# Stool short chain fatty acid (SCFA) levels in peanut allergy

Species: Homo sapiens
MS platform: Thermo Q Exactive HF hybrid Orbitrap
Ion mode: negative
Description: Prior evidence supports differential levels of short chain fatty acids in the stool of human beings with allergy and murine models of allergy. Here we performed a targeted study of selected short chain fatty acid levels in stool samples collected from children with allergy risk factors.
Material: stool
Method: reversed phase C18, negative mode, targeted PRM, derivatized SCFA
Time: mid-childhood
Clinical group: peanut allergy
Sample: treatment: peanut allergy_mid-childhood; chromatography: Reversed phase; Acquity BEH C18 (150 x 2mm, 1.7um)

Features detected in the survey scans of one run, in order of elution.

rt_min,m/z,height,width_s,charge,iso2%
9.85,212.998,6.7e3,5,-,-
9.85,221.903,6.5e3,1,-,-
9.85,352.988,7.1e3,4,-,-
9.85,208.072,6.0e3,2,-,-
9.85,180.899,5.6e3,3,-,-
9.86,245.001,1.0e4,32,-,-
9.86,219.845,5.9e3,2,-,-
9.86,436.877,5.8e3,8,-,-
9.86,368.977,2.1e4,3,-,-
9.86,338.076,1.9e4,3,-,-
9.86,271.086,1.9e4,3,-,-
9.86,388.024,1.2e4,3,-,-
9.86,343.022,7.1e3,2,-,-
9.86,405.001,7.0e3,7,-,-
9.86,236.001,5.5e3,3,-,-
9.86,290.991,5.4e3,3,-,-
9.87,316.094,1.3e4,3,-,-
9.87,345.038,8.7e3,33,-,-
9.87,247.924,8.6e3,27,-,-
9.87,449.276,7.7e3,2,-,-
9.87,230.988,7.4e3,3,-,-
9.87,197.060,8.9e3,2,-,-
9.87,234.934,7.2e3,4,-,-
9.87,161.913,6.9e3,5,-,-
9.87,258.981,5.9e3,2,-,-
9.87,453.019,5.8e3,4,-,-
9.87,170.987,1.1e4,17,-,-
9.87,249.964,7.3e3,10,-,-
9.87,154.918,7.0e3,6,-,-
9.87,248.999,6.0e3,2,-,-
9.88,299.053,7.5e3,4,-,-
9.88,185.027,7.0e3,5,-,-
9.88,265.031,6.8e3,10,-,-
9.89,349.030,6.9e3,5,-,-
9.89,174.926,6.5e3,7,-,-
9.89,361.014,7.5e3,5,-,-
9.89,184.895,7.1e3,2,-,-
9.89,207.005,7.1e3,6,-,-
9.90,273.919,9.0e3,19,-,-
9.90,298.888,7.5e3,5,-,-
